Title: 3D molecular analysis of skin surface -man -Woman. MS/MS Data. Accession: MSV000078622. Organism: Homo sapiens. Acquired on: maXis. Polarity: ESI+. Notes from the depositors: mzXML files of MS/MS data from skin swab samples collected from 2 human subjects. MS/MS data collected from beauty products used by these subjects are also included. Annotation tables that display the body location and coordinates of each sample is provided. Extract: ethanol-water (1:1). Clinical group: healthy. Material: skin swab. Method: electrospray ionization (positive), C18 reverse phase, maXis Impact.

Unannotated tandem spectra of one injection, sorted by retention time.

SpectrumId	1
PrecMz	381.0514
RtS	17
|mass/charge|I(rel)|
|-----|-----|
|140.003|20|
|169.980|23|
|175.065|21|
|176.894|22|
|183.024|23|
|184.073|20|
|200.040|44|
|200.842|22|
|200.994|22|
|203.054|100|
|207.046|20|
|228.870|23|
|233.031|22|
|239.046|21|
|267.008|25|
|278.100|22|
|283.992|21|
|290.102|20|
|304.100|23|
|305.038|24|
|320.139|21|
|321.012|22|
|321.983|21|
|333.061|21|
|337.052|21|
|340.031|22|
|345.052|22|
|379.122|20|

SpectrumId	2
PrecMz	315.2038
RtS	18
|mass/charge|I(rel)|
|-----|-----|
|83.886|46|
|96.047|42|
|107.983|57|
|135.000|46|
|136.077|45|
|138.067|43|
|138.999|46|
|148.020|48|
|169.058|44|
|175.027|45|
|182.023|59|
|182.087|54|
|183.153|81|
|191.025|45|
|195.978|45|
|206.031|43|
|210.006|42|
|220.145|46|
|221.034|100|
|228.043|45|
|233.095|50|
|241.028|98|
|246.072|49|
|251.089|46|
|260.203|55|
|272.073|49|
|287.686|46|
|296.138|42|

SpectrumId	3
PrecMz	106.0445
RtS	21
|mass/charge|I(rel)|
|-----|-----|
|92.054|100|
|104.108|95|

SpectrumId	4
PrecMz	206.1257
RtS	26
|mass/charge|I(rel)|
|-----|-----|
|85.005|36|
|96.960|19|
|101.113|37|
|105.118|36|
|113.089|32|
|114.073|48|
|115.938|38|
|120.076|38|
|138.093|39|
|143.034|45|
|153.097|37|
|158.117|38|
|163.948|42|
|166.090|96|
|170.121|40|
|172.065|48|
|187.093|33|
|188.130|100|
|189.138|26|
|190.979|40|
|199.002|25|

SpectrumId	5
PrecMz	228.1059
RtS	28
|mass/charge|I(rel)|
|-----|-----|
|77.092|37|
|111.093|41|
|116.071|95|
|119.974|40|
|120.078|100|
|122.060|31|
|124.160|60|
|124.975|42|
|131.972|45|
|137.073|61|
|141.091|48|
|149.061|36|
|155.039|55|
|156.945|54|
|164.997|57|
|166.088|92|
|167.074|47|
|181.050|45|
|183.148|40|
|184.148|71|
|185.985|63|
|186.076|52|
|186.987|72|
|189.951|58|
|195.037|51|
|210.122|43|
|211.132|41|
|226.058|49|

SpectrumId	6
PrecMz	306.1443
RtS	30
|mass/charge|I(rel)|
|-----|-----|
|96.872|17|
|102.056|29|
|115.102|18|
|122.104|16|
|129.067|21|
|132.104|27|
|133.109|17|
|147.079|46|
|160.062|17|
|160.135|18|
|175.075|54|
|176.073|16|
|183.110|15|
|187.116|15|
|198.009|21|
|201.123|17|
|212.993|14|
|214.993|16|
|218.068|14|
|219.016|15|
|219.137|100|
|229.129|15|
|247.135|14|
|265.022|18|
|270.138|16|
|288.162|18|
|296.065|15|
|304.194|15|

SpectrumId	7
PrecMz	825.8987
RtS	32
|mass/charge|I(rel)|
|-----|-----|
|89.999|75|
|184.916|58|
|187.115|57|
|193.955|70|
|206.128|47|
|215.060|62|
|227.941|59|
|229.916|59|
|244.219|46|
|245.890|50|
|264.892|57|
|268.930|53|
|337.897|92|
|339.914|64|
|420.010|50|
|436.151|51|
|451.952|100|
|453.977|72|
|471.059|68|
|488.962|46|
|513.227|59|
|521.120|54|
|533.050|67|
|595.012|46|
|617.449|75|
|673.940|54|
|695.951|46|
|822.992|46|

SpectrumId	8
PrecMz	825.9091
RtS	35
|mass/charge|I(rel)|
|-----|-----|
|133.097|70|
|188.070|49|
|205.103|100|
|220.748|49|
|245.895|57|
|249.896|44|
|289.882|59|
|297.927|46|
|321.923|44|
|325.116|42|
|328.245|64|
|338.049|53|
|365.129|81|
|375.921|60|
|405.150|44|
|446.233|42|
|454.928|62|
|470.903|46|
|525.208|57|
|561.236|53|
|579.933|53|
|583.922|51|
|585.929|70|
|607.093|57|
|639.058|49|
|716.701|54|
|789.981|44|
|822.016|46|

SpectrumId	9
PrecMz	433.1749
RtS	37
|mass/charge|I(rel)|
|-----|-----|
|96.962|28|
|105.041|35|
|144.076|22|
|146.056|24|
|166.090|21|
|181.051|25|
|188.068|47|
|205.096|100|
|205.138|23|
|206.105|16|
|215.008|25|
|229.150|20|
|247.132|23|
|251.090|16|
|256.831|23|
|283.128|22|
|315.103|18|
|324.076|16|
|329.007|31|
|341.005|25|
|342.009|21|
|359.021|18|
|378.120|23|
|392.027|27|
|407.212|17|
|422.690|25|
|430.190|16|
|431.206|23|

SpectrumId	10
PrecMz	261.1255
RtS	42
|mass/charge|I(rel)|
|-----|-----|
|106.055|46|
|109.104|71|
|115.079|98|
|130.056|73|
|132.073|52|
|132.102|81|
|145.955|85|
|174.997|77|
|198.117|81|
|219.933|60|
|224.052|67|
|229.072|87|
|237.005|100|
|243.132|60|
|244.116|87|
|246.095|63|
|249.978|75|

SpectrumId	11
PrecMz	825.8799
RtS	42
|mass/charge|I(rel)|
|-----|-----|
|114.107|67|
|244.894|72|
|245.075|66|
|247.893|72|
|247.944|76|
|284.882|62|
|304.879|69|
|333.953|69|
|335.920|55|
|358.841|59|
|359.901|69|
|428.100|64|
|470.930|55|
|474.912|71|
|505.269|60|
|581.964|78|
|584.909|86|
|621.715|60|
|624.910|60|
|638.923|62|
|648.892|100|
|654.848|60|
|666.280|66|
|666.917|74|
|668.470|76|
|729.035|69|
|785.937|67|
|822.000|59|

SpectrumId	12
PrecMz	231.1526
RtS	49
|mass/charge|I(rel)|
|-----|-----|
|116.069|21|
|116.838|19|
|118.087|33|
|143.945|35|
|145.852|35|
|146.046|33|
|146.152|37|
|149.102|5|
|155.111|48|
|157.115|32|
|169.086|34|
|171.078|28|
|183.125|100|
|187.121|38|
|189.127|12|
|191.968|31|
|200.121|17|
|211.141|31|
|212.953|36|
|229.116|59|
|229.155|33|

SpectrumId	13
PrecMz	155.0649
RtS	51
|mass/charge|I(rel)|
|-----|-----|
|112.033|100|
|113.965|58|
|137.062|85|

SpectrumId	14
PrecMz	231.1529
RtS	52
|mass/charge|I(rel)|
|-----|-----|
|103.078|56|
|107.039|37|
|112.975|27|
|113.969|31|
|116.070|48|
|117.073|36|
|118.091|43|
|121.103|39|
|129.948|21|
|131.005|26|
|132.098|26|
|139.108|31|
|143.106|22|
|166.065|32|
|172.994|24|
|174.994|25|
|182.992|29|
|183.114|30|
|184.119|46|
|190.007|29|
|190.974|40|
|191.232|30|
|191.973|32|
|213.069|20|
|215.107|20|
|227.098|23|
|229.119|78|
|229.157|100|

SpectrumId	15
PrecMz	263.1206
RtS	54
|mass/charge|I(rel)|
|-----|-----|
|132.106|39|
|133.102|16|
|148.991|18|
|188.069|33|
|219.031|23|
|243.051|17|
|245.003|16|
|245.070|20|
|245.097|23|
|246.067|28|
|255.035|13|
|257.115|15|
|260.920|14|
|261.144|100|

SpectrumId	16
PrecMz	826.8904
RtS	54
|mass/charge|I(rel)|
|-----|-----|
|188.072|71|
|217.120|84|
|226.930|71|
|245.886|60|
|250.904|78|
|262.907|71|
|265.891|72|
|309.910|62|
|350.754|62|
|350.963|90|
|356.905|84|
|361.916|90|
|373.956|81|
|376.906|90|
|380.842|60|
|434.922|62|
|469.926|90|
|472.897|59|
|480.846|76|
|553.957|90|
|559.470|78|
|581.932|81|
|666.054|66|
|670.385|67|
|673.966|72|
|691.967|100|
|693.971|62|
|798.108|62|

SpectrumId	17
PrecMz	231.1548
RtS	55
|mass/charge|I(rel)|
|-----|-----|
|85.068|24|
|113.000|34|
|116.072|26|
|118.090|26|
|132.103|22|
|135.118|29|
|139.005|19|
|144.964|24|
|146.971|31|
|148.125|19|
|153.110|23|
|157.000|18|
|158.996|22|
|183.112|100|
|183.987|26|
|184.114|26|
|185.163|57|
|186.031|28|
|188.099|16|
|191.042|17|
|202.045|17|
|208.978|23|
|211.111|49|
|212.113|28|
|225.738|26|
|225.959|28|
|229.120|82|
|229.155|45|

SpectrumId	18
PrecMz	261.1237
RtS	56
|mass/charge|I(rel)|
|-----|-----|
|125.098|22|
|130.052|19|
|132.104|80|
|133.101|20|
|136.975|27|
|137.031|24|
|143.106|23|
|144.102|22|
|148.991|20|
|164.982|22|
|169.012|19|
|174.994|21|
|186.930|28|
|191.045|21|
|191.992|21|
|196.944|18|
|198.107|30|
|199.117|22|
|201.935|23|
|204.916|26|
|216.063|25|
|223.049|17|
|227.061|23|
|227.091|24|
|235.206|23|
|243.029|28|
|244.118|100|
|259.084|34|

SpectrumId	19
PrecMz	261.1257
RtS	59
|mass/charge|I(rel)|
|-----|-----|
|125.096|36|
|131.000|40|
|132.106|28|
|133.106|41|
|143.107|33|
|153.055|31|
|188.072|33|
|198.111|71|
|199.066|28|
|199.120|34|
|202.017|22|
|207.112|22|
|207.875|27|
|215.145|34|
|236.046|43|
|243.234|35|
|244.119|100|
|244.963|35|
|244.988|15|
|245.088|39|
|245.123|72|
|259.168|31|

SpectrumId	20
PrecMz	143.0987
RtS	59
|mass/charge|I(rel)|
|-----|-----|
|97.072|42|
|97.105|40|
|102.013|41|
|104.013|54|
|107.086|44|
|112.958|35|
|115.966|55|
|125.058|43|
|125.096|100|
|126.954|62|
|127.055|12|
|140.983|50|

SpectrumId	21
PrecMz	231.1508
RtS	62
|mass/charge|I(rel)|
|-----|-----|
|89.867|14|
|116.067|34|
|118.087|28|
|130.106|28|
|144.983|28|
|146.969|29|
|148.054|42|
|157.984|28|
|171.005|32|
|178.117|32|
|183.115|59|
|184.111|33|
|185.166|19|
|189.954|26|
|190.965|30|
|190.998|21|
|209.033|40|
|211.104|21|
|229.084|26|
|229.120|100|
|229.153|23|
|229.211|28|

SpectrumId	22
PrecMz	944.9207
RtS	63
|mass/charge|I(rel)|
|-----|-----|
|165.094|100|
|407.043|68|
|407.148|20|
|425.280|8|
|462.862|47|
|478.701|98|
|514.919|90|
|543.305|56|
|574.248|51|
|591.924|54|
|599.789|19|
|611.450|34|
|644.994|42|
|657.809|24|
|701.834|76|
|745.104|66|
|759.224|73|
|766.585|32|
|782.114|27|
|819.115|56|
|828.019|63|
|844.994|63|
|883.058|37|
|884.999|47|

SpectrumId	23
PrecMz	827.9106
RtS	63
|mass/charge|I(rel)|
|-----|-----|
|95.016|19|
|182.968|20|
|203.911|19|
|210.006|23|
|265.019|18|
|274.936|24|
|336.942|23|
|337.918|22|
|357.917|18|
|360.909|18|
|378.887|19|
|467.937|34|
|474.929|22|
|492.922|18|
|526.034|32|
|561.915|20|
|579.943|18|
|581.967|29|
|613.889|21|
|617.158|18|
|642.373|28|
|687.994|20|
|693.924|21|
|693.960|20|
|731.713|23|
|738.756|19|
|743.600|22|
|825.958|100|

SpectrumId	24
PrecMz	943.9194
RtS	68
|mass/charge|I(rel)|
|-----|-----|
|403.070|50|
|429.019|80|
|432.869|48|
|434.780|50|
|501.175|94|
|508.751|91|
|515.009|91|
|581.698|70|
|651.109|19|
|656.697|74|
|660.410|69|
|690.392|54|
|710.401|80|
|737.987|87|
|741.847|63|
|745.440|33|
|747.033|80|
|773.383|30|
|782.921|81|
|783.867|76|
|788.829|31|
|839.293|100|
|856.097|52|
|861.906|54|
|892.207|37|
|893.194|56|
|897.750|59|
|918.803|70|

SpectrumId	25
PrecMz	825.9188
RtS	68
|mass/charge|I(rel)|
|-----|-----|
|317.279|100|
|393.679|9|
|420.879|72|
|467.571|51|
|501.139|58|
|534.927|63|
|554.973|40|
|565.857|82|
|574.029|68|
|576.387|58|
|597.451|60|
|632.990|9|
|637.474|39|
|638.329|23|
|638.882|35|
|646.293|72|
|647.797|54|
|656.024|61|
|693.926|46|
|693.968|44|
|697.564|100|
|712.960|86|
|713.422|47|
|732.192|63|
|767.979|68|
|821.999|60|

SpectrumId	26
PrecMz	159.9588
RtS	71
|mass/charge|I(rel)|
|-----|-----|
|80.968|48|
|113.966|47|
|118.912|5|
|137.024|20|
|141.090|91|
|141.963|100|
|143.959|48|
|144.004|60|
|158.089|51|
|158.122|48|

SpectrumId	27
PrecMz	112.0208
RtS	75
|mass/charge|I(rel)|
|-----|-----|
|89.511|81|
|90.012|88|
|94.018|91|
|99.516|100|

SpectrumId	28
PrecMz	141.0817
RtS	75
|mass/charge|I(rel)|
|-----|-----|
|97.052|66|
|97.066|84|
|97.966|97|
|98.957|81|
|99.050|62|
|105.071|100|
|108.058|86|
|113.102|100|
|116.971|60|
|120.970|62|
|121.040|81|
|121.972|16|
|121.999|95|
|122.972|55|
|123.079|83|
|124.971|69|
|125.124|69|

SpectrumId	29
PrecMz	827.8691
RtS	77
|mass/charge|I(rel)|
|-----|-----|
|181.075|5|
|207.072|21|
|279.037|9|
|299.075|10|
|327.341|10|
|327.366|14|
|499.781|14|
|537.946|9|
|560.972|12|
|572.899|13|
|576.043|17|
|581.933|17|
|695.941|14|
|706.026|16|
|716.914|16|
|727.198|19|
|807.898|4|
|825.966|100|
|826.106|15|
|826.227|9|

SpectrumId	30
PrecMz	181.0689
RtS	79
|mass/charge|I(rel)|
|-----|-----|
|83.020|33|
|99.046|40|
|112.953|40|
|117.012|60|
|119.040|48|
|122.117|53|
|141.959|100|
|173.990|11|
|179.072|52|

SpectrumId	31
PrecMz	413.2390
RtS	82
|mass/charge|I(rel)|
|-----|-----|
|172.000|90|
|177.106|70|
|198.015|10|
|210.985|68|
|229.102|50|
|234.996|100|
|236.068|78|
|264.999|58|
|266.999|50|
|281.205|68|
|301.279|63|
|321.198|70|
|368.786|72|
|373.171|70|

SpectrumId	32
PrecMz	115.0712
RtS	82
|mass/charge|I(rel)|
|-----|-----|
|113.072|100|

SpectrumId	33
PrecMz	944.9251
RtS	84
|mass/charge|I(rel)|
|-----|-----|
|199.055|57|
|201.912|10|
|267.103|56|
|275.729|8|
|414.420|57|
|450.908|100|
|611.657|67|
|635.125|73|
|666.690|41|
|677.790|32|
|686.960|40|
|697.002|70|
|764.949|51|
|796.989|62|
|812.152|65|
|836.050|60|
|858.580|10|
|888.294|33|
|939.319|46|

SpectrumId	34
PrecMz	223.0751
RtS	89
|mass/charge|I(rel)|
|-----|-----|
|102.997|43|
|112.033|100|
|131.004|91|
|139.961|21|
|141.955|58|
|161.094|89|
|171.971|100|
|182.995|75|
|184.962|64|
|207.141|79|

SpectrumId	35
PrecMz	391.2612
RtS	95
|mass/charge|I(rel)|
|-----|-----|
|144.992|15|
|149.025|100|
|167.036|34|
|182.987|31|
|200.149|12|
|251.071|39|
|279.150|22|
|281.062|26|
|301.158|28|
|310.159|33|
|311.911|35|
|312.185|26|
|318.245|10|
|326.082|33|
|329.176|34|
|352.198|14|
|363.193|27|

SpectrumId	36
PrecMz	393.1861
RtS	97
|mass/charge|I(rel)|
|-----|-----|
|112.094|53|
|113.131|52|
|138.093|60|
|148.876|21|
|149.023|100|
|150.032|36|
|167.038|42|
|181.091|52|
|203.062|56|
|211.066|40|
|215.195|36|
|219.022|60|
|244.985|19|
|261.158|58|
|274.877|5|
|279.153|37|
|280.165|32|
|300.968|45|
|302.018|42|
|309.175|36|
|337.015|46|
|337.281|46|
|349.034|35|
|359.266|35|
|377.188|26|

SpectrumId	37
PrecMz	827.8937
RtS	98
|mass/charge|I(rel)|
|-----|-----|
|114.109|15|
|445.145|7|
|486.896|20|
|493.832|8|
|563.785|11|
|565.804|6|
|606.931|6|
|642.736|13|
|651.409|5|
|671.406|12|
|693.936|22|
|696.865|9|
|731.369|5|
|732.919|10|
|733.351|9|
|736.215|5|
|738.945|11|
|749.952|12|
|750.911|16|
|801.958|15|
|806.671|7|
|815.149|7|
|825.729|12|
|825.961|100|

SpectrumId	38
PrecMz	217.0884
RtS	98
|mass/charge|I(rel)|
|-----|-----|
|105.960|81|
|125.987|100|
|130.986|93|
|177.011|51|
|183.038|98|
|183.100|77|
|211.075|63|

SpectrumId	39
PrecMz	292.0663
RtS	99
|mass/charge|I(rel)|
|-----|-----|
|118.067|31|
|123.042|78|
|139.041|100|
|142.119|28|
|147.050|70|
|153.053|27|
|160.134|34|
|166.086|40|
|175.073|35|
|200.853|23|
|207.063|29|
|214.034|39|
|249.170|23|
|274.214|36|
|278.090|26|
|289.143|38|

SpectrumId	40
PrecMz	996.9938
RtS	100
|mass/charge|I(rel)|
|-----|-----|
|195.057|26|
|221.091|33|
|267.099|19|
|276.205|54|
|482.977|38|
|497.572|31|
|504.794|34|
|561.363|56|
|647.924|42|
|663.369|60|
|695.809|47|
|724.147|19|
|786.963|63|
|803.615|28|
|812.395|34|
|836.038|30|
|841.023|27|
|882.732|29|
|891.482|17|
|896.724|15|
|901.929|43|
|903.071|43|
|908.048|39|
|916.524|41|
|922.014|100|
|923.009|45|
|943.963|27|
|949.066|23|

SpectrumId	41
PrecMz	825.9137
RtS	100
|mass/charge|I(rel)|
|-----|-----|
|117.047|66|
|169.963|45|
|172.959|62|
|185.079|49|
|211.046|56|
|245.895|100|
|317.900|43|
|335.898|43|
|337.907|47|
|339.892|44|
|343.181|49|
|467.924|56|
|522.917|53|
|541.937|66|
|565.961|43|
|580.791|57|
|582.918|52|
|583.947|43|
|599.920|55|
|611.480|68|
|638.153|47|
|640.020|44|
|667.091|51|
|700.874|48|
|704.900|43|
|718.946|44|
|729.755|56|
|823.147|71|

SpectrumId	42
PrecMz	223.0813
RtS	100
|mass/charge|I(rel)|
|-----|-----|
|141.963|63|
|182.903|62|
|182.989|62|
|197.150|96|
|207.104|100|
|207.152|81|
|214.096|100|

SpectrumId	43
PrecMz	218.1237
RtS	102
|mass/charge|I(rel)|
|-----|-----|
|115.032|76|
|129.991|66|
|161.038|8|
|169.020|80|
|173.832|61|
|174.992|100|
|175.026|58|
|178.114|100|
|183.102|93|
|184.106|68|
|184.833|27|
|198.062|31|
|201.003|69|

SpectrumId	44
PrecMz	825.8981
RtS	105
|mass/charge|I(rel)|
|-----|-----|
|159.866|52|
|185.076|45|
|186.031|62|
|247.922|75|
|269.934|64|
|278.705|42|
|282.917|68|
|292.960|46|
|315.892|62|
|336.934|65|
|337.892|90|
|348.934|100|
|354.926|51|
|357.910|45|
|359.896|48|
|385.912|57|
|394.992|49|
|417.937|58|
|433.731|52|
|471.924|41|
|579.948|48|
|581.929|62|
|636.917|58|
|682.778|41|
|693.937|90|
|695.826|70|
|711.957|46|
|814.479|68|

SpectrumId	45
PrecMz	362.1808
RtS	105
|mass/charge|I(rel)|
|-----|-----|
|163.070|41|
|163.088|100|
|202.858|58|
|232.072|35|
|237.109|43|
|268.044|30|
|272.957|17|
|279.104|31|
|285.248|46|
|300.119|25|
|343.173|51|
|345.104|33|
|355.121|5|

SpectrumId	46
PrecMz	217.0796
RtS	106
|mass/charge|I(rel)|
|-----|-----|
|144.088|100|
|173.043|88|
|174.991|93|
|175.998|95|

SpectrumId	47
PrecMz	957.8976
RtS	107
|mass/charge|I(rel)|
|-----|-----|
|402.072|87|
|415.272|51|
|499.839|56|
|505.864|100|
|515.859|41|
|610.108|38|
|686.215|43|
|708.922|75|
|756.381|41|
|765.492|8|
|766.872|75|
|774.873|46|
|790.547|54|
|827.510|61|
|832.791|56|
|836.482|69|
|836.943|52|
|842.474|87|
|882.810|77|
|883.549|8|
|937.777|38|
|945.001|49|
|953.297|43|

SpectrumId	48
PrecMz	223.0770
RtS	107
|mass/charge|I(rel)|
|-----|-----|
|131.001|96|
|131.018|100|
|137.970|94|
|138.136|96|
|139.965|78|
|140.046|30|
|141.063|94|
|141.958|92|
|145.052|34|
|146.999|88|
|151.143|92|
|159.964|94|
|167.113|52|
|179.061|72|
|182.962|88|
|183.113|40|
|183.990|76|
|185.068|52|
|195.121|66|
|203.077|36|
|205.033|76|
|208.062|76|
|209.079|76|
|210.220|64|
|220.095|92|

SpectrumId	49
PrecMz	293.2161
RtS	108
|mass/charge|I(rel)|
|-----|-----|
|109.012|42|
|112.012|64|
|114.103|34|
|123.049|50|
|124.051|50|
|137.022|49|
|139.037|46|
|160.139|62|
|161.064|42|
|162.060|44|
|162.134|36|
|165.056|100|
|166.092|60|
|169.058|43|
|183.097|40|
|188.072|42|
|191.009|43|
|197.064|34|
|232.201|49|
|248.100|50|
|250.977|43|
|257.150|36|
|262.953|33|
|273.013|48|
|275.255|38|
|278.104|50|
|291.088|83|
|291.144|34|

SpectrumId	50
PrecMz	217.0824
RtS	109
|mass/charge|I(rel)|
|-----|-----|
|101.063|51|
|113.965|58|
|117.094|44|
|128.983|55|
|144.081|88|
|145.084|45|
|145.180|42|
|146.996|38|
|148.006|57|
|151.038|58|
|156.978|70|
|158.969|61|
|159.098|98|
|161.028|52|
|163.918|49|
|168.991|66|
|172.996|52|
|173.038|69|
|174.071|53|
|174.993|55|
|181.121|43|
|181.166|37|
|183.027|52|
|183.102|100|
|199.131|47|
|199.955|54|
|200.138|60|
|201.108|58|

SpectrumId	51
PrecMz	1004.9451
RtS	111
|mass/charge|I(rel)|
|-----|-----|
|209.765|3|
|235.109|17|
|365.438|26|
|455.086|16|
|494.900|15|
|495.316|20|
|625.881|19|
|672.067|5|
|712.005|14|
|737.887|21|
|755.950|18|
|764.896|23|
|783.942|24|
|862.446|15|
|882.516|11|
|921.995|25|
|922.059|9|
|933.048|14|
|943.986|100|
|944.999|21|
|946.563|6|
|1002.265|13|
